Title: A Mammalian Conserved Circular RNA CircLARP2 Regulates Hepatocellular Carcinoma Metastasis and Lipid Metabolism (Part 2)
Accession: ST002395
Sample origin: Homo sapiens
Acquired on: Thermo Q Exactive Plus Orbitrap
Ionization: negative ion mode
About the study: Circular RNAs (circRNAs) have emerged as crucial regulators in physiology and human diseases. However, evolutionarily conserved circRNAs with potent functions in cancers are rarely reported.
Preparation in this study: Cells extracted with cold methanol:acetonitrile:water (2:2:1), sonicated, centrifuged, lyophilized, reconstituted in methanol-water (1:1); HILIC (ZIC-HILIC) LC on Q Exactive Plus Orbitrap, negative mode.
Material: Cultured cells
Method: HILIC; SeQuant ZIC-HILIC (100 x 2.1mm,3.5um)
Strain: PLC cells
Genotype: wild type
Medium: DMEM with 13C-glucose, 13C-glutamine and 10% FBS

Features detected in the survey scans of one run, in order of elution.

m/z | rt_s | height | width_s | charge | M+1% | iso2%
606.303 | 280 | 6.3e5 | 2 | 1 | 29 | -
546.342 | 280 | 5.1e5 | 2 | - | - | -
745.288 | 280 | 2.1e5 | 2 | 1 | 37 | -
549.352 | 281 | 1.0e6 | 2 | - | - | -
609.312 | 281 | 8.8e5 | 3 | 1 | 33 | 11
512.299 | 281 | 8.7e5 | 2 | 1 | 30 | 16
547.345 | 281 | 6.1e5 | 2 | - | - | -
529.356 | 281 | 4.4e5 | 2 | - | - | -
481.304 | 281 | 4.1e5 | 2 | - | - | -
677.300 | 281 | 3.6e5 | 2 | 1 | 32 | 20
544.335 | 281 | 3.1e5 | 2 | - | - | -
531.297 | 281 | 3.0e5 | 2 | 1 | 31 | 30
674.290 | 281 | 2.8e5 | 2 | 1 | 40 | -
621.352 | 281 | 2.6e5 | 2 | 1 | 36 | -
545.339 | 281 | 2.5e5 | 2 | - | - | -
478.294 | 281 | 2.3e5 | 3 | - | - | -
528.286 | 281 | 2.2e5 | 2 | - | - | -
627.271 | 281 | 2.2e5 | 2 | 1 | 35 | -
524.339 | 281 | 9.4e5 | 2 | - | - | -
522.333 | 281 | 8.8e5 | 2 | - | - | -
521.329 | 281 | 8.1e5 | 2 | - | - | -
519.323 | 281 | 3.5e5 | 2 | - | - | -
518.319 | 281 | 3.2e5 | 2 | - | - | -
593.330 | 281 | 2.7e5 | 2 | 1 | 35 | -
583.297 | 281 | 2.4e5 | 2 | 1 | 32 | -
591.324 | 281 | 1.8e5 | 2 | - | - | -
271.228 | 281 | 1.8e5 | 2 | - | - | -
277.144 | 282 | 7.8e5 | 2 | 1 | 16 | -
267.144 | 282 | 7.0e5 | 8 | - | - | -
520.326 | 282 | 5.4e5 | 2 | - | - | -
365.073 | 282 | 3.6e5 | 8 | 1 | 23 | -
345.132 | 282 | 1.7e5 | 2 | - | - | -
469.110 | 282 | 3.2e5 | 8 | - | - | -
537.098 | 282 | 2.0e5 | 8 | - | - | -
401.122 | 282 | 4.5e5 | 6 | 1 | 15 | -
419.081 | 282 | 3.4e5 | 8 | 1 | 25 | -
323.106 | 282 | 2.3e5 | 8 | - | - | -
538.336 | 282 | 2.5e5 | 2 | 1 | 21 | -
470.348 | 282 | 2.2e5 | 3 | 1 | 34 | 28
281.248 | 283 | 8.0e5 | 3 | 1 | 16 | 23
387.156 | 283 | 9.1e5 | 3 | 1 | 23 | -
148.061 | 284 | 9.0e5 | 3 | - | - | -
134.894 | 284 | 6.2e5 | 8 | - | - | -
297.153 | 284 | 7.8e5 | 14 | - | - | -
463.306 | 284 | 3.8e5 | 2 | - | - | -
518.250 | 284 | 3.6e5 | 2 | 1 | 31 | -
462.303 | 284 | 3.3e5 | 2 | - | - | -
460.296 | 284 | 2.6e5 | 2 | - | - | -
464.309 | 284 | 2.5e5 | 2 | - | - | -
461.299 | 284 | 2.4e5 | 2 | - | - | -
465.312 | 285 | 3.1e5 | 2 | 1 | 36 | -
521.260 | 285 | 2.1e5 | 2 | - | - | -
458.289 | 285 | 2.0e5 | 2 | - | - | -
467.319 | 285 | 1.8e5 | 2 | - | - | -
346.862 | 285 | 3.9e5 | 94 | - | - | -
612.330 | 285 | 4.2e5 | 2 | 1 | 39 | 19
615.341 | 285 | 4.0e5 | 2 | 1 | 39 | -
243.196 | 286 | 2.8e5 | 2 | - | - | -
411.127 | 286 | 3.5e5 | 2 | 1 | 39 | -
312.160 | 286 | 3.2e5 | 2 | 1 | 21 | -
321.243 | 287 | 9.4e5 | 4 | 1 | 21 | -
656.885 | 287 | 2.3e5 | 7 | - | - | -
470.881 | 287 | 4.0e5 | 8 | - | - | -
199.851 | 287 | 2.5e5 | 7 | - | - | -
578.871 | 287 | 2.1e5 | 7 | - | - | -
118.927 | 288 | 3.9e5 | 6 | - | - | -
365.230 | 289 | 3.0e5 | 3 | 1 | 23 | -
433.218 | 289 | 1.9e5 | 3 | 1 | 21 | -
592.266 | 289 | 3.5e5 | 2 | 1 | 30 | -
595.276 | 289 | 2.3e5 | 2 | - | - | -
478.293 | 289 | 4.0e5 | 3 | 1 | 23 | -
627.271 | 289 | 2.9e5 | 2 | 1 | 32 | -
619.346 | 289 | 2.9e5 | 2 | - | - | -
548.348 | 290 | 1.1e6 | 2 | - | - | -
481.304 | 290 | 7.5e5 | 2 | 1 | 20 | -
606.302 | 290 | 7.2e5 | 3 | 1 | 37 | 18
547.345 | 290 | 6.8e5 | 2 | - | - | -
546.342 | 290 | 6.1e5 | 2 | - | - | -
677.301 | 290 | 5.8e5 | 2 | 1 | 28 | 13
674.291 | 290 | 3.6e5 | 2 | 1 | 32 | -
621.352 | 290 | 3.4e5 | 2 | 1 | 33 | -
416.338 | 290 | 2.4e5 | 2 | 1 | 30 | -
618.343 | 290 | 2.4e5 | 2 | - | - | -
620.349 | 290 | 1.9e5 | 3 | - | - | -
623.359 | 290 | 1.9e5 | 3 | - | - | -
624.261 | 290 | 1.9e5 | 3 | 1 | 30 | -
659.328 | 290 | 4.2e5 | 2 | 1 | 26 | -
656.319 | 290 | 3.7e5 | 2 | 1 | 35 | 16
531.296 | 290 | 3.4e5 | 2 | 1 | 22 | 37
545.338 | 290 | 3.3e5 | 2 | - | - | -
745.288 | 290 | 2.6e5 | 3 | 1 | 36 | -
617.339 | 290 | 2.3e5 | 2 | - | - | -
727.316 | 290 | 1.6e5 | 3 | 1 | 29 | -
118.927 | 290 | 3.5e5 | 2 | - | - | -
337.143 | 290 | 8.8e5 | 2 | 1 | 16 | 36
656.251 | 291 | 5.0e5 | 2 | 1 | 39 | 23
384.088 | 291 | 2.9e5 | 2 | - | - | -
436.059 | 291 | 2.4e5 | 3 | - | - | -
401.091 | 291 | 2.3e5 | 2 | - | - | -
321.243 | 291 | 7.2e5 | 7 | - | - | -
345.243 | 291 | 2.6e5 | 2 | - | - | -
615.341 | 292 | 8.8e5 | 2 | 1 | 30 | -
612.331 | 292 | 6.3e5 | 2 | 1 | 42 | 15
489.300 | 292 | 1.9e5 | 2 | - | - | -
118.927 | 292 | 3.3e5 | 1 | - | - | -
322.247 | 293 | 1.8e5 | 4 | - | - | -
462.303 | 294 | 8.5e5 | 2 | - | - | -
518.250 | 294 | 7.8e5 | 2 | 1 | 26 | 15
465.312 | 294 | 6.8e5 | 2 | 1 | 41 | -
635.328 | 294 | 5.9e5 | 2 | 1 | 33 | -
461.300 | 294 | 5.6e5 | 2 | - | - | -
521.260 | 294 | 5.3e5 | 2 | 1 | 29 | -
632.318 | 294 | 3.9e5 | 2 | 1 | 28 | -
459.293 | 294 | 2.9e5 | 3 | - | - | -
550.188 | 294 | 2.6e5 | 2 | 1 | 48 | -
703.315 | 294 | 2.5e5 | 2 | 1 | 33 | -
507.318 | 294 | 1.8e5 | 3 | - | - | -
700.306 | 294 | 1.7e5 | 2 | 1 | 44 | -
530.290 | 294 | 1.6e5 | 2 | - | - | -
148.061 | 294 | 8.4e5 | 10 | - | - | -
463.306 | 294 | 8.1e5 | 2 | - | - | -
460.296 | 294 | 7.3e5 | 2 | - | - | -
464.309 | 294 | 6.7e5 | 2 | - | - | -
458.289 | 294 | 4.8e5 | 2 | - | - | -
529.325 | 294 | 3.5e5 | 3 | 1 | 24 | -
586.238 | 294 | 3.0e5 | 2 | 1 | 30 | -
456.283 | 294 | 2.8e5 | 2 | - | - | -
553.198 | 294 | 2.0e5 | 2 | 1 | 37 | -
589.247 | 294 | 1.9e5 | 3 | 1 | 41 | -
537.352 | 294 | 1.9e5 | 3 | - | - | -
303.233 | 294 | 4.3e5 | 2 | 1 | 26 | -
704.241 | 294 | 4.2e5 | 2 | 1 | 34 | 19
118.927 | 294 | 3.9e5 | 2 | - | - | -
654.211 | 294 | 2.1e5 | 2 | - | - | -
636.253 | 294 | 8.5e5 | 2 | 1 | 39 | 14
600.204 | 294 | 8.3e5 | 2 | 1 | 35 | 16
639.263 | 294 | 4.3e5 | 2 | 1 | 31 | 13
558.237 | 294 | 3.0e5 | 2 | 1 | 23 | 22
526.315 | 294 | 2.6e5 | 3 | - | - | -
707.251 | 294 | 2.2e5 | 2 | 1 | 36 | -
772.228 | 294 | 1.9e5 | 3 | 1 | 48 | -
297.243 | 295 | 6.4e5 | 3 | 1 | 17 | -
603.214 | 295 | 4.4e5 | 2 | 1 | 43 | -
539.358 | 295 | 2.0e5 | 2 | - | - | -
295.228 | 296 | 1.0e6 | 2 | 1 | 21 | -
592.266 | 296 | 9.8e5 | 2 | 1 | 36 | 13
595.276 | 296 | 5.0e5 | 2 | 1 | 39 | -
660.253 | 296 | 3.9e5 | 2 | 1 | 41 | -
627.213 | 296 | 1.8e5 | 2 | 1 | 40 | -
663.263 | 296 | 1.7e5 | 2 | 1 | 56 | -
624.203 | 296 | 2.8e5 | 3 | 1 | 37 | -
728.241 | 296 | 2.0e5 | 2 | 1 | 38 | -
467.316 | 297 | 5.4e5 | 2 | 1 | 34 | -
345.243 | 297 | 1.8e5 | 4 | - | - | -
496.304 | 297 | 1.7e5 | 2 | - | - | -
148.061 | 297 | 9.1e5 | 21 | - | - | -
724.306 | 298 | 2.1e5 | 2 | 1 | 28 | -
614.346 | 298 | 1.8e5 | 2 | - | - | -
581.312 | 298 | 1.7e5 | 3 | - | - | -
659.328 | 298 | 6.3e5 | 2 | 1 | 30 | -
656.318 | 298 | 4.0e5 | 2 | 1 | 46 | -
544.266 | 298 | 3.7e5 | 2 | - | - | -
727.316 | 298 | 2.7e5 | 2 | 1 | 34 | -
547.276 | 298 | 1.9e5 | 3 | - | - | -
531.319 | 298 | 2.1e5 | 2 | - | - | -
606.856 | 298 | 2.0e5 | 7 | - | - | -
324.877 | 300 | 2.2e5 | 7 | - | - | -
578.871 | 300 | 2.1e5 | 6 | - | - | -
538.869 | 300 | 3.5e5 | 6 | - | - | -
271.228 | 300 | 2.5e5 | 2 | - | - | -
392.865 | 300 | 2.3e5 | 6 | - | - | -
367.246 | 300 | 2.2e5 | 2 | - | - | -
284.223 | 300 | 1.1e6 | 2 | 1 | 19 | 5
294.256 | 300 | 3.5e5 | 2 | 1 | 20 | -
118.927 | 300 | 3.4e5 | 1 | - | - | -
292.250 | 300 | 2.7e5 | 2 | 1 | 26 | -
352.210 | 300 | 2.3e5 | 2 | - | - | -
296.263 | 300 | 2.2e5 | 2 | - | - | -
290.243 | 300 | 1.8e5 | 2 | - | - | -
269.212 | 300 | 1.7e5 | 3 | - | - | -
772.228 | 301 | 4.5e5 | 3 | 1 | 38 | 18
704.241 | 301 | 7.8e5 | 3 | 1 | 43 | 17
654.211 | 301 | 4.4e5 | 3 | 1 | 45 | -
722.199 | 301 | 2.3e5 | 2 | 1 | 62 | -
603.213 | 302 | 8.7e5 | 2 | 1 | 38 | 18
639.263 | 302 | 8.0e5 | 3 | 1 | 39 | 13
526.294 | 302 | 5.7e5 | 2 | 1 | 23 | -
558.237 | 302 | 5.6e5 | 2 | 1 | 40 | 29
707.251 | 302 | 4.9e5 | 2 | 1 | 27 | -
529.304 | 302 | 2.9e5 | 2 | 1 | 36 | -
561.247 | 302 | 2.5e5 | 2 | 1 | 26 | 30
626.224 | 302 | 2.3e5 | 3 | 1 | 39 | 33
670.191 | 302 | 2.1e5 | 2 | 1 | 40 | 48
840.216 | 302 | 2.1e5 | 3 | 1 | 34 | -
657.221 | 302 | 2.0e5 | 3 | 1 | 47 | -
640.196 | 302 | 2.0e5 | 3 | 1 | 54 | -
648.209 | 302 | 1.7e5 | 3 | 1 | 40 | -
303.233 | 302 | 3.6e5 | 2 | 1 | 23 | -
775.238 | 302 | 1.8e5 | 3 | - | - | -
249.149 | 303 | 1.0e6 | 2 | 1 | 16 | -
552.331 | 303 | 9.7e5 | 3 | 1 | 25 | 20
635.328 | 303 | 9.1e5 | 2 | 1 | 29 | -
321.243 | 303 | 8.2e5 | 2 | 1 | 23 | -
408.252 | 303 | 5.9e5 | 3 | 1 | 24 | -
632.318 | 303 | 5.7e5 | 3 | 1 | 37 | 16
498.320 | 303 | 5.2e5 | 2 | 1 | 18 | -
507.319 | 303 | 3.8e5 | 3 | 1 | 41 | -
703.316 | 303 | 3.7e5 | 3 | 1 | 30 | -
557.312 | 303 | 2.4e5 | 3 | - | - | -
653.287 | 303 | 2.0e5 | 2 | 1 | 43 | -
771.303 | 303 | 1.8e5 | 3 | - | - | -
384.221 | 303 | 1.7e5 | 7 | - | - | -
623.328 | 303 | 1.8e5 | 2 | - | - | -
301.266 | 303 | 3.1e5 | 2 | - | - | -
700.306 | 303 | 1.9e5 | 3 | 1 | 50 | -
243.196 | 303 | 3.8e5 | 2 | - | - | -
541.325 | 304 | 4.5e5 | 2 | 1 | 29 | -
538.315 | 304 | 3.0e5 | 2 | 1 | 35 | -
591.341 | 304 | 2.9e5 | 3 | 1 | 34 | -
541.365 | 304 | 2.3e5 | 2 | - | - | -
387.156 | 304 | 2.2e5 | 2 | - | - | -
597.313 | 304 | 2.0e5 | 2 | 1 | 37 | -
537.352 | 304 | 5.9e5 | 2 | 1 | 50 | -
539.358 | 304 | 5.1e5 | 2 | 1 | 28 | -
158.978 | 304 | 2.4e5 | 2 | - | - | -
526.315 | 304 | 8.5e5 | 2 | 1 | 34 | 14
535.345 | 304 | 4.4e5 | 2 | - | - | -
534.342 | 304 | 2.8e5 | 2 | - | - | -
345.243 | 304 | 2.2e5 | 3 | - | - | -
533.338 | 304 | 2.2e5 | 2 | - | - | -
532.335 | 304 | 1.8e5 | 2 | - | - | -
536.348 | 304 | 3.2e5 | 2 | - | - | -
297.243 | 305 | 3.1e5 | 3 | 1 | 24 | -
342.872 | 305 | 4.7e5 | 15 | - | - | -
118.927 | 305 | 3.5e5 | 2 | - | - | -
614.346 | 306 | 2.1e5 | 2 | 1 | 30 | -
617.356 | 306 | 1.7e5 | 3 | - | - | -
547.276 | 306 | 6.2e5 | 2 | 1 | 27 | -
321.174 | 306 | 5.3e5 | 6 | - | - | -
612.253 | 306 | 3.8e5 | 3 | 1 | 36 | -
383.328 | 306 | 3.8e5 | 2 | 1 | 19 | -
615.263 | 306 | 2.3e5 | 2 | 1 | 44 | -
680.240 | 306 | 2.0e5 | 2 | - | - | -
544.266 | 307 | 1.0e6 | 3 | 1 | 30 | 10
576.203 | 307 | 3.5e5 | 2 | - | - | -
464.278 | 307 | 5.1e5 | 2 | 1 | 28 | -
467.288 | 307 | 2.7e5 | 3 | - | - | -
367.246 | 307 | 4.7e5 | 2 | 1 | 20 | -
313.306 | 307 | 2.0e5 | 2 | - | - | -
311.299 | 308 | 2.5e5 | 2 | 1 | 31 | -
435.234 | 308 | 2.1e5 | 2 | - | - | -
309.292 | 308 | 1.9e5 | 2 | - | - | -
590.346 | 308 | 6.0e5 | 2 | - | - | -
593.356 | 308 | 8.3e5 | 2 | 1 | 28 | 17
534.861 | 308 | 2.0e5 | 13 | - | - | -
376.903 | 309 | 1.7e5 | 13 | - | - | -
104.954 | 309 | 2.2e5 | 23 | - | - | -
296.890 | 309 | 1.7e5 | 13 | - | - | -
306.919 | 309 | 8.9e5 | 13 | 1 | 5 | -
442.894 | 309 | 4.0e5 | 14 | - | - | -
113.989 | 309 | 2.0e5 | 58 | - | - | -
520.910 | 310 | 9.2e5 | 14 | - | - | -
526.294 | 310 | 8.6e5 | 2 | 1 | 34 | 14
226.962 | 310 | 7.8e5 | 82 | - | - | -
529.304 | 310 | 4.1e5 | 2 | 1 | 35 | 22
362.938 | 310 | 3.2e5 | 15 | - | - | -
510.883 | 310 | 3.1e5 | 13 | - | - | -
668.841 | 310 | 2.7e5 | 13 | - | - | -
392.865 | 310 | 2.7e5 | 13 | - | - | -
410.860 | 310 | 2.6e5 | 13 | - | - | -
129.976 | 310 | 2.6e5 | 14 | - | - | -
606.856 | 310 | 2.5e5 | 13 | - | - | -
249.964 | 310 | 2.4e5 | 14 | - | - | -
283.264 | 310 | 2.3e5 | 2 | - | - | -
294.950 | 310 | 2.2e5 | 14 | - | - | -
239.060 | 310 | 2.0e5 | 2 | - | - | -
594.282 | 310 | 1.8e5 | 2 | 1 | 43 | -
223.028 | 310 | 1.7e5 | 2 | - | - | -
334.906 | 310 | 8.1e5 | 14 | - | - | -
297.243 | 310 | 3.9e5 | 2 | 1 | 18 | -
282.883 | 310 | 2.2e5 | 14 | - | - | -
617.356 | 310 | 2.2e5 | 2 | - | - | -
478.847 | 310 | 1.7e5 | 13 | - | - | -
614.346 | 310 | 2.3e5 | 2 | - | - | -
577.323 | 310 | 2.2e5 | 2 | 1 | 29 | -
449.315 | 310 | 1.8e5 | 2 | - | - | -
401.171 | 311 | 3.4e5 | 2 | - | - | -
434.267 | 311 | 2.2e5 | 3 | - | - | -
390.265 | 311 | 2.4e5 | 2 | 1 | 41 | -
620.318 | 312 | 1.8e5 | 2 | 1 | 39 | 24
552.331 | 312 | 1.1e6 | 3 | 1 | 32 | 24
623.328 | 312 | 3.2e5 | 2 | 1 | 25 | -
563.367 | 312 | 1.7e5 | 3 | - | - | -
502.294 | 313 | 5.1e5 | 2 | 1 | 24 | 15
118.927 | 313 | 3.8e5 | 6 | - | - | -
505.304 | 313 | 2.2e5 | 3 | - | - | -
367.246 | 313 | 4.0e5 | 2 | 1 | 16 | -
240.929 | 313 | 2.8e5 | 14 | - | - | -
435.234 | 313 | 2.1e5 | 2 | - | - | -
271.228 | 314 | 2.9e5 | 2 | - | - | -
199.931 | 314 | 2.5e5 | 15 | - | - | -
550.825 | 314 | 1.9e5 | 14 | - | - | -
402.894 | 314 | 6.8e5 | 14 | - | - | -
266.919 | 314 | 5.6e5 | 15 | - | - | -
470.881 | 314 | 4.4e5 | 14 | 1 | 21 | -
379.156 | 314 | 3.0e5 | 15 | - | - | -
430.925 | 314 | 3.0e5 | 14 | - | - | -
646.858 | 314 | 1.6e5 | 12 | - | - | -
588.898 | 314 | 6.1e5 | 13 | - | - | -
102.957 | 314 | 5.5e5 | 22 | - | - | -
538.869 | 314 | 3.5e5 | 14 | - | - | -
656.885 | 314 | 3.3e5 | 13 | - | - | -
308.916 | 314 | 2.9e5 | 13 | - | - | -
578.871 | 314 | 2.6e5 | 13 | - | - | -
409.343 | 314 | 2.2e5 | 2 | - | - | -
736.829 | 314 | 1.7e5 | 13 | - | - | -
529.303 | 314 | 6.8e5 | 2 | - | - | -
374.906 | 314 | 4.6e5 | 13 | - | - | -
170.944 | 314 | 2.2e5 | 14 | - | - | -
594.282 | 314 | 2.1e5 | 2 | 1 | 37 | -
690.286 | 314 | 2.0e5 | 6 | - | - | -
724.873 | 314 | 1.8e5 | 13 | - | - | -
238.931 | 315 | 7.8e5 | 14 | - | - | -
531.310 | 315 | 1.7e5 | 3 | - | - | -
317.951 | 315 | 2.2e5 | 14 | - | - | -
354.203 | 316 | 3.1e5 | 8 | - | - | -
269.212 | 316 | 2.5e5 | 3 | - | - | -
467.288 | 316 | 7.9e5 | 3 | 1 | 22 | -
158.978 | 316 | 1.9e5 | 2 | - | - | -
532.266 | 316 | 1.8e5 | 3 | - | - | -
464.278 | 316 | 1.1e6 | 3 | 1 | 29 | 13
593.356 | 317 | 7.4e5 | 2 | 1 | 30 | 15
625.375 | 317 | 6.4e5 | 2 | 1 | 16 | 23
590.346 | 317 | 5.7e5 | 3 | 1 | 29 | 22
530.302 | 317 | 2.9e5 | 3 | - | - | -
616.345 | 317 | 2.3e5 | 2 | - | - | -
744.293 | 317 | 2.0e5 | 3 | - | - | -
491.346 | 317 | 1.9e5 | 3 | - | - | -
759.343 | 317 | 1.8e5 | 2 | 1 | 30 | 49
494.356 | 317 | 1.7e5 | 2 | - | - | -
608.318 | 317 | 1.0e6 | 2 | 1 | 36 | 15
297.243 | 317 | 9.0e5 | 2 | 1 | 21 | -
546.351 | 317 | 7.6e5 | 3 | - | - | -
547.354 | 317 | 7.6e5 | 2 | - | - | -
623.368 | 317 | 6.4e5 | 2 | 1 | 38 | -
483.320 | 317 | 3.8e5 | 2 | 1 | 25 | -
480.309 | 317 | 3.6e5 | 3 | 1 | 31 | -
618.352 | 317 | 3.6e5 | 2 | - | - | -
689.349 | 317 | 2.9e5 | 2 | 1 | 70 | 105
533.312 | 317 | 2.8e5 | 3 | - | - | -
495.360 | 317 | 2.8e5 | 2 | 1 | 33 | -
626.277 | 317 | 2.4e5 | 2 | 1 | 27 | -
747.304 | 317 | 2.3e5 | 2 | 1 | 36 | -
629.286 | 317 | 2.3e5 | 2 | 1 | 39 | -
539.337 | 317 | 2.1e5 | 2 | - | - | -
693.363 | 317 | 2.0e5 | 3 | - | - | -
688.346 | 317 | 1.7e5 | 3 | - | - | -
686.339 | 317 | 1.7e5 | 2 | - | - | -
621.361 | 318 | 7.8e5 | 2 | 1 | 62 | -
619.355 | 318 | 4.6e5 | 2 | - | - | -
620.358 | 318 | 4.6e5 | 3 | - | - | -
679.316 | 318 | 4.2e5 | 3 | 1 | 39 | 30
255.233 | 318 | 2.7e5 | 2 | - | - | -
493.353 | 318 | 2.5e5 | 2 | - | - | -
614.344 | 318 | 2.1e5 | 3 | - | - | -
687.342 | 318 | 2.1e5 | 2 | - | - | -
641.326 | 318 | 1.8e5 | 2 | - | - | -
676.306 | 318 | 4.2e5 | 3 | 1 | 36 | 17
617.353 | 318 | 3.6e5 | 3 | - | - | -
535.352 | 318 | 3.5e5 | 4 | - | - | -
612.332 | 318 | 3.4e5 | 2 | 1 | 36 | -
148.061 | 318 | 8.6e5 | 8 | - | - | -
421.188 | 318 | 2.1e5 | 8 | - | - | -
414.322 | 318 | 2.0e5 | 3 | 1 | 29 | -
223.841 | 319 | 3.6e5 | 6 | - | - | -
656.885 | 319 | 3.1e5 | 6 | - | - | -
215.921 | 319 | 3.0e5 | 6 | - | - | -
340.940 | 319 | 2.5e5 | 5 | - | - | -
299.259 | 319 | 2.1e5 | 3 | - | - | -
602.849 | 319 | 1.7e5 | 6 | - | - | -
275.168 | 320 | 4.7e5 | 11 | - | - | -
724.873 | 320 | 1.8e5 | 6 | - | - | -
600.854 | 320 | 3.6e5 | 6 | - | - | -
450.263 | 320 | 2.1e5 | 2 | - | - | -
282.883 | 320 | 1.8e5 | 6 | - | - | -
422.268 | 320 | 1.8e5 | 3 | - | - | -
534.861 | 320 | 1.6e5 | 6 | - | - | -
606.856 | 320 | 2.6e5 | 4 | - | - | -
158.978 | 320 | 2.3e5 | 2 | - | - | -
392.865 | 320 | 2.1e5 | 6 | - | - | -
736.829 | 320 | 1.7e5 | 4 | - | - | -
588.898 | 321 | 6.7e5 | 6 | - | - | -
394.890 | 321 | 4.3e5 | 8 | - | - | -
118.927 | 321 | 3.5e5 | 8 | - | - | -
294.950 | 321 | 2.2e5 | 7 | - | - | -
220.846 | 321 | 1.8e5 | 5 | - | - | -
520.910 | 321 | 8.6e5 | 6 | - | - | -
505.304 | 321 | 7.4e5 | 2 | 1 | 36 | 16
532.866 | 321 | 4.6e5 | 6 | - | - | -
392.281 | 321 | 4.1e5 | 2 | 1 | 35 | -
